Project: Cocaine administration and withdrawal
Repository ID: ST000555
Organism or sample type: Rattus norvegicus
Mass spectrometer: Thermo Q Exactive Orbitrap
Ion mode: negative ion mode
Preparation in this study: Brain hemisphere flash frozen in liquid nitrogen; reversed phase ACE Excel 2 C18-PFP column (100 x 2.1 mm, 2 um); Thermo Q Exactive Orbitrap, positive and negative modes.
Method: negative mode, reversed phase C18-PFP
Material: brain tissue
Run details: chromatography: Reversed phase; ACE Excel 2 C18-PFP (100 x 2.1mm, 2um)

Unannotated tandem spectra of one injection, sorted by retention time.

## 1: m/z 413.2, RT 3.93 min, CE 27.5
337.1,17.5;
338.2,27.1;
354.3,17.5;
355.2,100.0;
368.2,12.2;
368.9,29.5;
394.0,30.0;
395.4,20.6;
396.1,17.3;
397.3,31.4

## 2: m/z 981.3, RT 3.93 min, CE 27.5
721.6,24.9;
750.1,15.4;
757.1,99.3;
758.0,18.4;
785.7,100.0;
786.5,24.8;
843.2,14.1;
881.1,14.5;
962.7,13.4;
971.6,20.7

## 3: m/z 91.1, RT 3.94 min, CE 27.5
59.0,4.7;
70.9,10.2;
89.0,2.9;
91.0,100.0

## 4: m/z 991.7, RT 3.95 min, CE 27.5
732.7,27.1;
742.5,8.2;
761.2,20.9;
764.2,12.5;
768.2,71.9;
769.0,9.5;
795.6,14.7;
796.7,100.0;
854.0,18.1;
891.7,14.2

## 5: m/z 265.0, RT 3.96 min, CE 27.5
92.9,6.1;
108.9,100.0;
178.0,10.0;
179.1,8.0;
193.1,8.0;
193.9,4.8;
220.8,14.8;
224.8,5.7;
246.1,4.9;
247.0,10.3

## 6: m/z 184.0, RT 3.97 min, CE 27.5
68.9,13.4;
89.0,58.1;
109.0,23.0;
125.0,18.3;
138.9,100.0;
139.9,18.5;
154.9,17.3;
164.3,12.7;
164.9,56.2;
166.0,16.3

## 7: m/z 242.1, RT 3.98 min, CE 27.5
181.1,60.0;
197.1,5.4;
213.0,3.9;
225.1,100.0;
226.2,7.9

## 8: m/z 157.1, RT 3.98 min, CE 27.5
95.2,1.4;
96.9,0.8;
111.0,2.1;
112.0,1.0;
113.1,7.0;
127.0,2.2;
128.4,1.3;
138.0,1.1;
139.0,5.1;
157.1,100.0

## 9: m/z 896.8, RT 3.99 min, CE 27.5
763.8,35.0;
778.9,30.1;
808.1,36.9;
851.3,86.2;
852.5,39.1;
854.0,54.2;
867.6,44.9;
875.0,67.0;
877.8,100.0;
880.9,64.1

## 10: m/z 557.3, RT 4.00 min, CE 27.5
378.2,6.0;
379.2,100.0;
380.3,12.2;
395.2,32.9;
396.2,8.1;
494.3,5.8;
514.1,6.4;
538.5,5.3;
539.5,13.8;
540.4,12.2

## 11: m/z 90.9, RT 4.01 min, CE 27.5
59.0,3.8;
70.8,8.4;
88.9,2.9;
91.0,100.0

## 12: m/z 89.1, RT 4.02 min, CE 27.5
71.0,0.9;
89.0,100.0

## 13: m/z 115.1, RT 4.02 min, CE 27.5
71.0,10.6;
96.9,0.9;
114.9,100.0

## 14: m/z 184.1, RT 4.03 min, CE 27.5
89.0,100.0;
101.0,19.5;
109.0,26.9;
124.9,23.7;
137.1,12.5;
139.0,90.1;
141.0,18.2;
153.1,14.1;
155.0,14.9;
165.1,59.3

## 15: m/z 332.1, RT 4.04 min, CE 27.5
167.2,4.2;
211.1,13.6;
245.0,100.0

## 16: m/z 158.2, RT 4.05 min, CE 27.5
112.0,0.1;
139.2,0.1;
158.3,100.0

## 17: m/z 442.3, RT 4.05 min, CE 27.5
128.0,29.1;
146.0,34.2;
203.2,13.0;
269.2,12.5;
313.1,43.4;
352.3,8.9;
397.5,16.2;
398.3,28.3;
424.1,100.0;
425.1,24.2

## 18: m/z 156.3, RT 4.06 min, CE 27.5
101.0,0.1;
109.1,0.2;
111.1,0.4;
112.0,0.1;
113.1,0.2;
121.1,0.1;
123.1,0.1;
137.1,0.7;
138.9,0.1;
156.3,100.0

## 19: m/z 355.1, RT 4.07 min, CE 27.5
193.2,4.5;
237.1,27.3;
267.3,3.6;
311.2,100.0

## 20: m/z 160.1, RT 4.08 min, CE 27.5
159.1,100.0;
160.2,15.1

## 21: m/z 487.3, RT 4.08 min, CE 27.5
167.0,100.0;
189.0,58.0;
324.3,28.8;
325.4,18.1;
442.1,52.1;
456.3,21.1;
468.1,25.4;
469.1,73.9;
470.2,27.1;
477.5,16.8

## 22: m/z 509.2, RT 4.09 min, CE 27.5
389.3,41.0;
390.4,11.5;
447.2,3.7;
473.3,10.9;
474.3,3.8;
491.2,100.0;
492.2,31.0

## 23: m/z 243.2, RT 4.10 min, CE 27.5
78.8,100.0;
225.2,9.2

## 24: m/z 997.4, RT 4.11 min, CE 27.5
509.3,25.8;
589.2,100.0

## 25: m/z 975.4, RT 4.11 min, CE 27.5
487.3,100.0;
567.2,34.3

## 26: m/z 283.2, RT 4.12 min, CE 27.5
221.2,100.0;
222.2,12.4;
265.2,65.4;
266.2,8.8

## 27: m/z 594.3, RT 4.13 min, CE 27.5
496.3,50.0;
497.5,13.9;
514.3,31.1;
515.4,10.6;
576.3,100.0;
577.4,25.1

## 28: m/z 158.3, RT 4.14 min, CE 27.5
98.9,0.7;
111.0,1.8;
111.9,3.0;
113.0,3.6;
113.9,0.7;
115.0,1.1;
138.9,3.2;
158.2,100.0

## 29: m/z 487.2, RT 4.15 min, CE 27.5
324.2,55.0;
380.4,47.6;
411.4,37.1;
425.1,46.3;
441.6,55.9;
442.9,81.2;
467.7,42.8;
468.4,68.4;
469.3,100.0;
470.2,55.5

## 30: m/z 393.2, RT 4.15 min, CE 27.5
313.2,100.0;
314.2,16.6;
330.8,3.1;
349.2,4.1;
375.4,3.0;
376.2,3.2

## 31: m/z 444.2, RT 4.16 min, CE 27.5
127.9,34.6;
146.0,31.3;
271.2,22.7;
314.3,20.8;
315.2,59.2;
316.3,9.2;
400.3,61.5;
401.4,10.5;
426.2,100.0;
427.2,16.5

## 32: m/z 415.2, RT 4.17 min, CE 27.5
295.1,10.7;
338.2,19.5;
355.1,45.9;
356.2,6.9;
369.1,8.7;
371.2,100.0;
372.1,27.6;
396.0,7.7;
397.1,21.3;
398.3,10.5

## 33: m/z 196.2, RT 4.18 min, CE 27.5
96.9,100.0;
99.0,4.0

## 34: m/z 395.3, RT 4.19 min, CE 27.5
313.3,30.8;
314.3,100.0;
315.3,14.2

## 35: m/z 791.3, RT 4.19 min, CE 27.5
766.6,100.0;
776.8,51.1

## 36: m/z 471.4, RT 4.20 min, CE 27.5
352.3,33.5;
356.2,26.4;
396.3,100.0;
397.5,22.8;
409.2,44.6;
410.3,11.0;
427.4,46.6;
428.4,12.9;
453.4,47.4;
454.3,15.8

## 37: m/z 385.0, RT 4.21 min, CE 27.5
305.0,100.0;
306.1,18.8

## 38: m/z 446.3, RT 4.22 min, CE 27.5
128.0,27.7;
145.9,5.3;
273.2,22.7;
317.3,15.8;
384.4,5.4;
402.3,46.7;
403.4,14.0;
427.3,5.5;
428.3,100.0;
429.3,25.9

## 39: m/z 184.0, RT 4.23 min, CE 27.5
89.0,93.4;
109.1,14.9;
125.0,9.1;
139.0,100.0;
139.9,13.0;
142.8,8.4;
154.1,7.7;
160.6,8.5;
165.0,64.9;
165.9,7.6

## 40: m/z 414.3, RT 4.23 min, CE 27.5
321.3,16.0;
339.2,70.5;
340.3,15.2;
352.3,65.2;
353.3,15.2;
357.3,14.1;
370.3,42.5;
371.3,11.9;
396.4,100.0;
397.3,29.2

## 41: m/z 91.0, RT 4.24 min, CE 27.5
59.1,5.6;
71.0,5.9;
89.0,2.9;
91.0,100.0

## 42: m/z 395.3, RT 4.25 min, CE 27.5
265.2,24.8;
307.2,23.2;
309.1,31.3;
314.3,100.0;
315.2,29.2;
350.1,58.2;
351.1,84.4;
352.2,31.0;
373.4,32.9;
377.1,62.9

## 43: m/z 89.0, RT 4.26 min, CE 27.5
88.0,3.5;
88.9,100.0

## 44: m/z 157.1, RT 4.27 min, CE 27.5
70.9,1.3;
98.8,1.0;
111.1,0.8;
113.0,8.3;
127.0,0.8;
138.5,2.0;
139.1,3.7;
157.1,100.0

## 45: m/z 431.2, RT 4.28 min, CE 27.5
160.0,100.0;
161.1,20.2;
244.1,6.2;
304.1,45.2;
368.5,5.5;
369.2,5.3;
387.2,5.1;
391.2,8.6;
412.2,8.8;
413.3,9.8

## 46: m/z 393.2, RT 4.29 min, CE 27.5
313.3,100.0;
314.3,18.4;
349.3,3.2;
374.6,5.3;
375.3,5.9

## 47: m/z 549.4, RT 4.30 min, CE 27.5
305.2,3.1;
463.4,100.0;
464.3,24.2;
487.4,68.9;
488.4,19.2;
531.4,48.6;
532.3,15.3

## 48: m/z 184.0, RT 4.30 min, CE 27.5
57.0,8.4;
88.9,41.8;
109.0,11.1;
125.1,11.7;
139.0,100.0;
140.1,21.3;
155.2,13.2;
165.0,56.1;
165.9,7.0;
167.1,19.6

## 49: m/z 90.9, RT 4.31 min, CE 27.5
59.0,5.5;
71.0,6.5;
89.1,2.5;
90.9,100.0

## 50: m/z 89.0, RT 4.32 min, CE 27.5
89.0,100.0

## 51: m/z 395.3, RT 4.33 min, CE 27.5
196.0,43.7;
275.9,51.7;
339.0,46.4;
349.5,59.2;
351.1,100.0;
352.2,68.0;
362.1,66.7;
376.1,84.0;
377.1,94.9;
377.9,90.9

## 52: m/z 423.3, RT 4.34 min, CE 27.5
154.0,44.8;
348.0,16.3;
378.3,52.7;
379.3,28.2;
380.3,30.2;
390.2,19.3;
404.1,27.1;
405.2,100.0;
406.1,16.6;
407.1,35.8

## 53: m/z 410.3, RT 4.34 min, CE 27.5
128.0,47.6;
146.0,7.6;
281.2,100.0;
282.1,15.4;
364.9,6.8;
366.2,25.9;
367.2,8.5;
379.5,5.1;
391.2,6.2;
392.2,19.3

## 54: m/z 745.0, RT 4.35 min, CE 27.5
697.3,5.4;
699.7,5.6;
704.1,5.9;
709.5,5.4;
735.1,100.0;
735.8,11.4

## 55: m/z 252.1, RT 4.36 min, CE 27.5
98.0,5.6;
125.9,100.0;
127.0,6.0;
207.0,6.6;
233.0,7.5;
234.1,3.8

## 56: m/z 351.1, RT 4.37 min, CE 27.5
118.9,16.3;
143.1,35.1;
160.9,38.8;
179.0,100.0;
192.9,18.9;
251.2,26.1;
306.2,21.7;
307.0,17.1;
332.4,19.5;
333.3,32.1

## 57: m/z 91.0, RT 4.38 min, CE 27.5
59.0,4.1;
71.0,7.8;
89.0,4.8;
90.9,100.0

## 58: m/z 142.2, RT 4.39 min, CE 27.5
71.0,3.1;
97.1,3.4;
99.1,2.3;
101.1,1.7;
113.1,2.6;
123.1,2.0;
124.2,1.4;
125.0,1.7;
127.1,2.5;
142.1,100.0

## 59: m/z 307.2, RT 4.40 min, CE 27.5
233.1,5.2;
257.1,3.5;
259.1,100.0;
260.2,16.2;
261.1,90.4;
262.2,20.6;
263.1,8.4;
279.0,8.5;
289.2,6.0

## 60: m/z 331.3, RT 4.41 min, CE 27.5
161.9,30.6;
189.1,4.8;
243.1,28.7;
253.1,4.8;
269.2,57.2;
270.3,11.6;
287.2,100.0;
288.2,19.0;
313.2,32.1;
314.2,4.7

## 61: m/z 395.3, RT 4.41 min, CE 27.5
327.2,46.5;
335.2,23.9;
341.4,22.3;
350.2,100.0;
351.2,85.6;
352.0,77.5;
362.2,76.0;
376.1,80.7;
377.1,96.1;
378.1,48.1

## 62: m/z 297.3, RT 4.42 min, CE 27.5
235.2,100.0;
236.2,15.5;
253.2,3.4;
278.2,12.7;
279.2,52.3;
280.3,11.5

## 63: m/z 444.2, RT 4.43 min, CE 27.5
128.0,49.5;
146.1,77.1;
225.1,12.8;
271.1,21.5;
314.2,23.4;
315.2,68.2;
400.2,55.3;
401.2,20.8;
426.1,100.0;
427.3,45.2

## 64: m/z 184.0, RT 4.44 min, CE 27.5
68.9,19.1;
89.0,60.9;
93.0,13.2;
101.0,15.4;
109.1,28.4;
122.8,16.2;
139.0,100.0;
140.1,30.5;
165.1,52.5;
184.1,9.8

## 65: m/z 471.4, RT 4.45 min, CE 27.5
154.0,26.6;
396.2,19.6;
412.2,25.3;
426.3,47.0;
438.1,20.5;
441.2,23.8;
449.0,46.5;
452.1,29.0;
453.4,100.0;
454.2,26.0

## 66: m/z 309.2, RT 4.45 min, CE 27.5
247.2,100.0;
248.3,15.1;
265.2,4.0;
291.3,52.8;
292.3,9.5

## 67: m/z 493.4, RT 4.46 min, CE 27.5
331.2,3.8;
363.3,3.2;
373.4,24.7;
374.3,10.1;
431.2,3.1;
449.3,4.3;
450.4,4.0;
475.2,100.0;
476.3,29.7

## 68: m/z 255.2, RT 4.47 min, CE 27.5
178.8,4.5;
192.8,4.3;
210.0,5.5;
211.1,100.0;
212.3,36.0;
213.0,4.1;
237.3,18.5;
240.3,3.3;
255.3,14.6

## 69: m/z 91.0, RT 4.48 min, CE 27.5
59.0,5.4;
70.9,8.0;
89.1,4.0;
90.9,100.0

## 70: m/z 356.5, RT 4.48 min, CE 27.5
164.1,8.5;
193.1,8.1;
295.1,5.5;
311.2,100.0;
312.3,31.6;
313.2,5.2;
337.3,4.5;
338.1,3.7;
339.3,6.8

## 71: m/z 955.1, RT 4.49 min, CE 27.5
919.1,3.9;
923.8,8.3;
928.7,20.0;
931.3,16.7;
932.2,4.0;
933.6,10.6;
937.3,100.0;
938.1,15.0;
940.2,4.0

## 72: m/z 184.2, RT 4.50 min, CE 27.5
89.0,100.0;
109.1,18.0;
125.0,17.6;
139.0,99.3;
140.0,14.3;
141.1,25.5;
155.1,19.1;
165.0,70.6;
166.0,19.9;
167.1,29.8

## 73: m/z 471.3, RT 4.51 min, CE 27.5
195.1,5.5;
383.3,5.5;
396.4,18.3;
425.7,10.5;
426.7,18.2;
427.4,10.1;
439.2,5.4;
452.2,5.7;
453.3,100.0;
454.3,22.4

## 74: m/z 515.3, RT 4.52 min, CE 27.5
393.2,3.3;
411.3,29.6;
412.4,8.5;
497.2,100.0;
498.2,30.3

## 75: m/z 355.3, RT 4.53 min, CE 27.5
281.1,14.6;
305.3,17.8;
307.2,52.4;
308.4,14.7;
309.2,67.6;
310.2,30.5;
311.2,100.0;
312.3,16.4;
337.2,84.7;
338.3,17.9

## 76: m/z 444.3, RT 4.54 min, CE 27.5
128.0,25.2;
146.1,48.3;
225.1,14.1;
271.3,16.0;
314.2,29.4;
315.2,29.3;
400.2,81.1;
401.3,24.4;
426.2,100.0;
427.3,22.0

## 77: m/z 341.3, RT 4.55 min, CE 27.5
223.2,100.0;
241.2,4.6;
297.0,22.2;
298.3,18.4;
323.3,5.5

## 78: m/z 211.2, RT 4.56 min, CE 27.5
154.1,100.0;
167.1,44.1

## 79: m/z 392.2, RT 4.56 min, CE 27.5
274.1,33.5;
275.2,3.4;
318.2,13.7;
319.1,3.1;
348.2,100.0;
349.4,13.3

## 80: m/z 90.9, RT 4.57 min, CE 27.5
58.9,7.6;
71.0,8.1;
89.0,3.8;
90.9,100.0

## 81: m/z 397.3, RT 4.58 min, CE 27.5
284.4,46.6;
326.1,31.8;
334.2,29.6;
351.9,49.1;
353.1,55.7;
354.3,29.2;
364.0,28.2;
378.2,45.5;
379.3,100.0;
380.5,37.2

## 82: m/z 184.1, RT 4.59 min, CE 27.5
69.0,11.5;
85.0,8.2;
89.1,45.6;
101.0,11.0;
108.9,27.3;
139.0,100.0;
140.1,40.7;
141.2,9.9;
155.2,16.1;
165.0,44.6

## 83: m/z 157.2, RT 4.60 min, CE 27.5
113.1,1.0;
139.0,0.7;
157.0,100.0

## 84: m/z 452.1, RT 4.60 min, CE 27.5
154.0,100.0;
297.1,38.1;
407.2,4.2;
408.1,3.7;
433.6,3.7

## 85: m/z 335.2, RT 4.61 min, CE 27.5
100.9,15.0;
187.2,33.0;
257.1,24.4;
272.3,9.2;
273.1,28.4;
275.2,49.9;
291.3,14.2;
295.0,100.0;
312.2,7.1;
317.1,49.0

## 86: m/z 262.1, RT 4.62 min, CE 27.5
80.0,16.5;
181.0,100.0;
181.9,7.0;
205.1,5.4;
217.0,4.0

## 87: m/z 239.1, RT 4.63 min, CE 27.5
83.0,4.3;
111.1,3.4;
128.9,69.1;
195.1,13.3;
221.1,100.0;
222.1,3.2;
223.1,3.7

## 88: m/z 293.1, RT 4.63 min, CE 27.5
221.1,33.7;
236.1,100.0

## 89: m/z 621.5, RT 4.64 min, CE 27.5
535.4,100.0;
536.5,31.6;
559.4,58.1;
560.5,18.3;
577.5,4.7;
603.5,48.1;
604.5,13.9

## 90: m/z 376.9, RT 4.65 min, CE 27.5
293.2,3.3;
315.0,100.0;
358.7,9.3

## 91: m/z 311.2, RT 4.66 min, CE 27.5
249.2,100.0;
250.2,9.1;
293.2,33.8;
294.2,3.9

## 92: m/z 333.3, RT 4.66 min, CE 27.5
203.1,6.0;
205.1,10.0;
216.9,3.9;
259.2,3.5;
283.2,5.7;
285.2,59.8;
286.4,19.3;
287.2,100.0;
288.2,19.6;
315.2,5.1

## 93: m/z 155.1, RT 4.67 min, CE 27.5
58.1,1.0;
70.9,1.1;
110.8,7.2;
112.0,1.5;
127.1,9.0;
128.0,1.2;
137.0,11.0;
141.0,1.1;
146.2,2.7;
155.2,100.0

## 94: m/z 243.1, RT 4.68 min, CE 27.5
125.1,100.0;
168.9,23.0

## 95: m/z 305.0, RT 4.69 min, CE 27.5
249.1,3.3;
251.0,4.3;
261.1,4.2;
263.1,3.4;
277.1,100.0;
278.1,19.9

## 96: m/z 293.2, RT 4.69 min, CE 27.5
193.1,45.2;
194.2,4.0;
221.1,40.5;
236.1,100.0;
249.1,44.0;
250.3,4.4

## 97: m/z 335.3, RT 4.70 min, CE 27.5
271.2,4.0;
273.2,100.0;
274.3,18.3;
291.3,22.1;
292.2,4.2;
294.9,24.2;
299.2,6.3;
317.2,58.3;
318.3,14.2

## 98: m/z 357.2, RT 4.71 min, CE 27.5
269.2,6.7;
295.2,5.6;
309.3,6.8;
311.2,10.5;
312.5,9.7;
313.3,23.4;
314.2,100.0;
315.3,8.6;
339.2,30.6;
340.1,5.8

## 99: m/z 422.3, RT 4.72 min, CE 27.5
124.0,46.8;
202.9,21.7;
232.1,25.8;
256.1,49.1;
257.1,6.2;
314.1,10.1;
316.1,100.0;
317.2,16.6;
378.1,11.1;
406.2,9.2

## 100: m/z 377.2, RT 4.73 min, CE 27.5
297.3,100.0;
298.3,18.0
